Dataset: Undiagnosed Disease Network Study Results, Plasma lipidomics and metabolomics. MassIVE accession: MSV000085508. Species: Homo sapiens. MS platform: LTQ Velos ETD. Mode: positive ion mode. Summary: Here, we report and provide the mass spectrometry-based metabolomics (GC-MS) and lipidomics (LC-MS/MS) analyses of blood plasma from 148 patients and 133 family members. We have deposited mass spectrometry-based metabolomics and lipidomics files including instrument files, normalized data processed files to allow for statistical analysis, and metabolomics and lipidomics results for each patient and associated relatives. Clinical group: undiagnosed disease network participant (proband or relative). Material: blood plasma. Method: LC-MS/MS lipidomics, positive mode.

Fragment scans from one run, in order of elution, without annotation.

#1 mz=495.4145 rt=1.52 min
m/z	abundance
122.9653	0.05
140.0176	0.93
154.0960	0.17
251.1659	0.03
342.2099	0.59
343.2758	0.04
352.7549	0.06
356.2164	1.00
357.2919	0.04
383.3356	0.02
410.9285	0.04
412.9613	0.03
435.1724	0.02
437.0985	0.04
439.2852	0.05
451.9579	0.03
459.0792	0.02
464.3520	0.35
465.4499	0.04
477.2859	0.07
478.0993	0.07

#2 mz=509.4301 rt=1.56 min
m/z	abundance
123.0630	0.03
154.0398	0.32
356.2090	1.00
357.1554	0.05
478.3284	0.29
479.3286	0.02

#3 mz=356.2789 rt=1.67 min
m/z	abundance
79.0532	0.04
81.1023	0.20
95.0720	0.05
121.0499	0.03
123.0257	1.00
124.0305	0.05
139.9916	0.81
140.8517	0.02
154.1147	0.23
185.0567	0.04
199.1075	0.06
203.1756	0.02
207.0172	0.04
217.1684	0.05
235.9271	0.02
256.1180	0.03
270.8499	0.03
274.8936	0.03
295.9476	0.09
296.9535	0.05
311.1729	0.02
312.9536	0.04
325.1348	0.18
326.3778	0.03
333.0341	0.07
338.1324	0.08
339.0982	0.07
356.2830	0.65

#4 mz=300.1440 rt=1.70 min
m/z	abundance
82.9266	0.21
99.0258	0.26
144.9299	0.13
151.1924	0.12
156.9234	0.18
199.0807	0.58
200.1353	0.20
203.9409	0.49
205.0568	0.15
215.0273	0.22
215.8383	0.17
226.9789	0.11
241.1500	0.31
242.0968	0.51
254.2652	0.34
255.2752	0.22
258.1696	0.25
283.2576	1.00

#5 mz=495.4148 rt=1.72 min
m/z	abundance
140.0547	0.87
154.1367	0.17
155.0980	0.02
320.8406	0.04
342.2532	0.67
343.2149	0.06
353.7526	0.03
356.2523	1.00
357.2576	0.04
378.9086	0.02
407.0852	0.02
410.7090	0.04
412.9576	0.03
423.9508	0.05
437.0466	0.06
439.2964	0.03
450.8580	0.07
464.3324	0.29
465.4170	0.04
477.1527	0.07
478.1619	0.07
486.3036	0.03

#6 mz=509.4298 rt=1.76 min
m/z	abundance
123.1338	0.03
154.0778	0.32
356.2437	1.00
357.2869	0.04
478.3920	0.28

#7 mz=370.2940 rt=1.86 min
m/z	abundance
81.1140	0.09
95.0616	0.04
98.0508	0.14
121.0611	0.02
123.0164	1.00
135.0018	0.02
149.1125	0.03
154.0742	0.39
199.0727	0.24
217.1912	0.06
243.1212	0.06
258.2798	0.02
339.2757	0.09

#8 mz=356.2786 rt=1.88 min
m/z	abundance
79.0537	0.03
95.1292	0.03
96.0826	0.03
121.1053	0.03
123.1070	1.00
124.0186	0.04
140.0850	0.72
140.9451	0.04
154.1459	0.27
167.1451	0.05
199.1070	0.08
217.1373	0.03
222.2565	0.04
246.2944	0.04
275.0854	0.02
294.9985	0.06
297.1196	0.05
299.2017	0.05
320.9869	0.03
325.1188	0.03
338.0777	0.05
339.1169	0.12

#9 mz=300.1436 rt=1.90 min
m/z	abundance
81.0980	0.11
83.0850	0.16
139.0614	0.18
144.1754	0.25
145.0338	0.11
187.8787	0.27
200.1164	0.28
240.1757	0.21
240.9910	0.13
243.1035	0.46
254.7290	0.07
282.1522	0.79
283.1954	1.00

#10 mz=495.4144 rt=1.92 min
m/z	abundance
123.0847	0.10
140.1016	0.74
141.0462	0.02
154.1235	0.12
257.0565	0.02
267.1799	0.02
293.1669	0.05
321.2579	0.03
342.2910	0.77
343.2983	0.04
354.9334	0.06
356.3227	1.00
357.1904	0.08
370.9484	0.03
379.1978	0.03
407.3516	0.07
410.0265	0.13
410.9512	0.02
419.2010	0.02
427.0786	0.03
435.0234	0.09
435.9557	0.09
437.0975	0.04
439.2407	0.05
452.8518	0.06
457.4704	0.05
463.4614	0.04
464.3863	0.51
465.5113	0.03
469.8783	0.03
477.1514	0.15
478.2462	0.08
481.1312	0.03

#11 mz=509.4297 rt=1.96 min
m/z	abundance
123.1072	0.02
154.0548	0.29
356.2486	1.00
426.8835	0.02
478.3468	0.34

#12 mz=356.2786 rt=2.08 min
m/z	abundance
84.0363	0.03
123.0127	1.00
123.9276	0.07
140.1101	0.87
149.0625	0.05
184.9238	0.05
199.1069	0.20
216.9773	0.16
220.8229	0.06
229.1897	0.04
235.0893	0.04
256.1983	0.03
264.0135	0.03
274.9089	0.02
294.0009	0.03
294.9671	0.07
295.9705	0.05
296.9783	0.02
311.1895	0.11
314.3644	0.03
325.2776	0.12
330.8361	0.02
338.2976	0.04
339.0639	0.16

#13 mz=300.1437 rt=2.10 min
m/z	abundance
102.0725	0.31
125.8567	0.10
160.9529	0.17
198.1805	0.15
199.1834	0.18
200.0527	0.49
218.9497	0.16
221.2776	0.11
225.8499	0.20
240.0853	0.36
241.1332	0.28
241.9466	0.33
255.9213	0.17
259.1058	0.12
270.1749	0.18
282.3194	0.57
283.2148	1.00

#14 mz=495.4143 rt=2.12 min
m/z	abundance
123.0340	0.05
140.0073	0.86
154.0761	0.14
267.1635	0.03
311.8854	0.03
337.2460	0.02
342.3067	1.00
343.1918	0.04
345.0781	0.03
356.2958	0.91
396.9498	0.07
398.0442	0.17
402.0723	0.03
415.0336	0.03
433.3710	0.02
435.1227	0.04
439.1698	0.06
456.1442	0.03
463.1907	0.02
464.3246	0.32
465.2832	0.03
477.4917	0.10

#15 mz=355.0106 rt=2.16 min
m/z	abundance
179.1167	0.02
229.1932	0.06
239.2527	0.06
247.1069	0.19
257.1004	0.03
265.1284	0.05
293.0199	0.35
294.9780	0.53
296.0263	0.04
308.2611	0.06
309.0709	1.00
310.1766	0.04
311.1601	0.14
337.0327	0.78
338.2016	0.05

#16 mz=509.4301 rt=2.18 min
m/z	abundance
123.1295	0.04
154.0555	0.32
356.2333	1.00
357.2689	0.04
478.3568	0.28
491.4082	0.04

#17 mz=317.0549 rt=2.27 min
m/z	abundance
86.0314	0.04
102.1206	0.02
115.9337	0.04
117.0856	0.04
187.9782	0.04
213.1862	0.03
214.2086	0.03
235.0951	0.05
243.1577	0.09
251.0296	0.02
257.1080	0.02
258.0890	0.04
260.2742	0.03
270.9792	1.00
271.8688	0.12
285.2553	0.11
286.0359	0.02
288.0625	0.02
289.1063	0.16
298.0045	0.07
299.0163	0.85
300.1395	0.22
307.7357	0.03

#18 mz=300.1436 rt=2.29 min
m/z	abundance
118.1112	0.05
168.0486	0.02
226.2020	0.03
237.1909	0.03
240.2487	0.03
241.1933	0.03
242.1576	0.03
254.2108	0.07
256.2034	0.04
258.1385	0.03
260.1027	0.03
268.1328	0.03
268.9952	0.02
272.2026	0.03
282.2264	0.16
283.1436	1.00

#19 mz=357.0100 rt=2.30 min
m/z	abundance
81.0018	0.21
98.0111	0.03
123.0010	1.00
124.0793	0.06
140.1487	0.67
141.1414	0.08
154.0974	0.18
176.9591	0.47
185.0514	0.11
195.0439	0.06
199.0582	0.11
199.9240	0.05
203.0783	0.16
217.1748	0.05
220.1373	0.04
237.0709	0.06
238.7863	0.05
241.0329	0.04
244.9646	0.05
247.2776	0.05
257.0855	0.06
264.2045	0.04
265.1264	0.15
271.1933	0.04
295.0100	0.10
296.9880	0.13
297.9869	0.05
298.9759	0.05
311.0255	0.15
312.3427	0.04
315.3009	0.07
325.1470	0.10
338.2709	0.06
339.2043	0.37
340.2432	0.29
348.3326	0.08

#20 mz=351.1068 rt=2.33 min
m/z	abundance
78.9855	0.03
89.0381	0.13
128.9580	0.05
171.0379	1.00
172.1083	0.28
192.1411	0.04
192.9195	0.07
210.0467	0.13
211.1780	0.41
217.0614	0.05
218.1411	0.54
219.1696	0.34
221.0141	0.09
227.2179	0.07
262.9056	0.04
277.0962	0.10
291.1378	0.15
293.0550	0.45
304.3796	0.26
305.1355	0.23
306.0820	0.16
307.0683	0.46
309.1136	0.05
315.2876	0.18
319.0910	0.15
331.3069	0.35
333.2745	0.52
334.2693	0.06

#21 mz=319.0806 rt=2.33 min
m/z	abundance
102.0031	0.12
110.0643	0.47
163.1161	0.18
176.0690	0.12
188.0690	0.28
201.0541	0.56
202.0578	0.37
256.0965	1.00
272.1709	0.14
284.0927	0.42
290.0656	0.18
300.0480	0.16
301.1181	0.13
302.1023	0.92
308.0490	0.13

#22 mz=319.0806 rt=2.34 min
m/z	abundance
151.0986	0.05
200.0994	0.02
201.0948	0.07
202.0720	0.10
214.0298	0.03
221.1390	0.02
259.1268	0.04
260.1843	0.03
261.2150	0.04
272.2768	0.03
273.2468	0.11
283.2497	0.03
284.1887	0.03
299.2051	0.06
300.1788	0.05
301.1350	0.34
302.1370	1.00
302.8164	0.03

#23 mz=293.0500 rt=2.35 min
m/z	abundance
159.9974	0.31
197.0218	0.42
215.0298	1.00
243.0194	0.15
247.0867	0.02
261.0349	0.86
275.0575	0.50

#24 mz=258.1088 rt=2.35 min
m/z	abundance
104.1066	1.00
124.9995	0.05
184.0730	0.10

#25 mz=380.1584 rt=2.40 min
m/z	abundance
97.0042	0.11
119.0692	0.07
123.9872	0.05
133.0318	0.05
167.0479	0.06
195.0019	0.08
197.0568	0.62
215.0676	1.00
243.0175	0.21
293.0543	0.13
300.1574	0.05
325.0768	0.05
333.9859	0.07

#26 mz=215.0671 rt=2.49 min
m/z	abundance
71.0676	0.08
83.0596	0.18
96.9692	0.10
101.0191	0.23
118.9928	1.00
137.0876	0.03
164.9875	0.10
183.0878	0.03
197.0625	0.03

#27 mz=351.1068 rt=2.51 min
m/z	abundance
94.8849	0.16
114.9571	0.15
128.9158	0.15
171.1196	1.00
172.1233	0.29
193.1005	0.26
219.2801	0.14

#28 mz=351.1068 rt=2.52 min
m/z	abundance
105.1249	0.05
115.0318	0.09
116.0111	0.13
134.0916	0.17
143.0647	0.07
144.1654	0.12
163.1503	0.39
164.1579	0.08
171.0924	0.51
172.1823	0.81
210.0154	0.39
211.1590	0.65
218.1417	0.83
219.1152	0.89
237.0156	0.05
289.1789	0.12
291.3374	0.23
293.1857	0.13
295.2486	0.16
315.3660	0.13
319.2131	0.16
332.3950	0.35
333.2130	1.00
334.2310	0.06

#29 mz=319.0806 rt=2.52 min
m/z	abundance
136.0706	0.33
143.0048	0.29
156.9940	0.20
167.0633	0.16
176.0203	0.16
177.7985	0.61
189.0251	0.13
193.1079	0.08
203.0179	0.19
227.1778	0.19
229.1634	0.26
237.1102	0.25
250.2462	0.14
259.1729	0.28
263.1830	0.09
265.0243	0.09
273.0479	0.13
274.1537	0.12
277.3215	0.39
283.0678	0.32
287.1502	0.27
301.1691	1.00
302.1530	0.71

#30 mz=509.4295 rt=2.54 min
m/z	abundance
123.0145	0.03
154.0662	0.25
356.2645	1.00
478.3395	0.28

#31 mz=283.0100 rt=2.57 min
m/z	abundance
89.0151	0.80
133.0103	0.98
133.8313	0.02
151.1039	0.02
175.2206	0.02
177.0404	1.00
195.0850	0.18
221.1555	0.12
239.1066	0.11
265.1647	0.17

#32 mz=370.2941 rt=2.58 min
m/z	abundance
95.0861	0.04
98.0623	0.13
121.0776	0.02
123.0213	1.00
135.0412	0.03
154.0963	0.47
161.0496	0.05
175.1075	0.02
199.1133	0.30
217.0845	0.13
243.2656	0.02
254.0733	0.10
283.1133	0.17
288.1686	0.02
339.2923	0.06
352.2200	0.04
353.1779	0.04

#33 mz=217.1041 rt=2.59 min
m/z	abundance
83.0431	0.05
96.9854	0.10
101.0347	0.05
111.0930	0.09
115.0334	0.17
119.1427	0.39
120.1237	0.05
121.0530	0.32
132.8847	0.30
155.0612	0.11
157.0443	0.10
158.0314	0.33
173.1957	0.15
176.2004	0.09
185.0885	0.28
188.9254	0.14
199.0653	1.00

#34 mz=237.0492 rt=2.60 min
m/z	abundance
87.0256	0.05
102.9931	0.08
104.0964	0.58
118.9390	0.21
121.0241	0.03
121.9680	0.20
135.0786	0.02
137.9074	0.04
146.0008	0.03
158.9655	0.04
163.1275	0.11
171.1745	0.06
175.0487	0.03
177.0656	0.05
179.1602	0.06
188.8049	0.10
191.2014	0.03
204.9744	1.00
208.0287	0.02
209.1105	0.07
218.0783	0.06
219.0596	0.25
220.1496	0.07

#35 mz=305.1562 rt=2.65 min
m/z	abundance
89.0558	0.03
104.9993	0.03
128.9125	0.04
140.9405	0.37
151.0475	0.03
155.0895	0.03
163.0802	0.03
165.9989	0.03
193.0210	0.02
199.0160	0.03
207.1668	0.03
211.0200	0.03
215.0131	0.07
217.1489	0.04
223.0803	0.13
227.0436	1.00
227.8846	0.05
231.1003	0.03
241.1397	0.06
242.9768	0.05
245.2799	0.05
246.0191	0.05
247.0496	0.05
259.1357	0.06
261.9769	0.02
263.2755	0.04
269.3333	0.04
273.0215	0.72
274.9330	0.06
287.1686	0.34
288.1482	0.03

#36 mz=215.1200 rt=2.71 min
m/z	abundance
83.0049	0.23
96.9990	0.10
101.0271	0.22
118.9833	1.00
136.9618	0.08
150.9807	0.02
155.0973	0.04
164.9253	0.14
183.1123	0.03
185.0063	0.05
187.1926	0.03
197.1719	0.08

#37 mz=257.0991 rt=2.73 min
m/z	abundance
82.9794	0.03
88.0953	0.13
93.0361	0.03
117.0635	1.00
123.0497	0.06
125.0735	0.04
125.9761	0.05
127.0127	0.06
137.0579	0.06
139.0957	0.02
140.0700	0.13
140.9738	0.05
142.0747	0.07
143.0668	0.10
144.0454	0.12
155.1332	0.08
157.0674	0.11
158.9846	0.44
159.8388	0.06
163.1645	0.04
174.0920	0.05
175.0983	0.12
182.9797	0.21
184.9560	0.03
187.9978	0.04
197.0632	0.20
198.1630	0.04
198.9044	0.07
211.1049	0.66
212.9808	0.05
221.2275	0.10
224.9659	0.21
238.2788	0.22
239.1747	0.78
240.1484	0.12
240.9110	0.04

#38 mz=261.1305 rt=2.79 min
m/z	abundance
85.0238	0.02
156.1122	0.03
161.0653	0.05
164.8902	0.02
173.1290	0.04
175.0801	0.08
178.9277	0.18
182.9771	1.00
200.9262	0.07
202.8076	0.02
217.0997	0.10
229.0463	0.51
230.1121	0.02
243.1018	0.09
244.1253	0.05

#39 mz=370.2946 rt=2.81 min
m/z	abundance
79.0547	0.03
95.0903	0.04
121.0975	0.02
123.0568	1.00
135.1183	0.03
147.1234	0.03
154.0711	0.34
161.1808	0.02
175.1467	0.02
199.0582	0.26
217.1274	0.04
243.2839	0.04
283.2445	0.03
288.3112	0.02
311.2540	0.03
334.9589	0.02
338.3649	0.03
339.2408	0.09
352.3725	0.03
353.2288	0.05

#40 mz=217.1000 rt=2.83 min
m/z	abundance
78.1113	0.04
103.0140	0.03
111.0600	0.06
118.0313	0.07
122.9749	0.10
125.1075	0.09
130.0633	0.04
135.0431	0.19
144.0197	0.03
155.0839	0.96
158.0080	0.12
173.0643	0.53
176.2080	0.08
187.1396	0.03
199.1619	1.00
199.7781	0.17
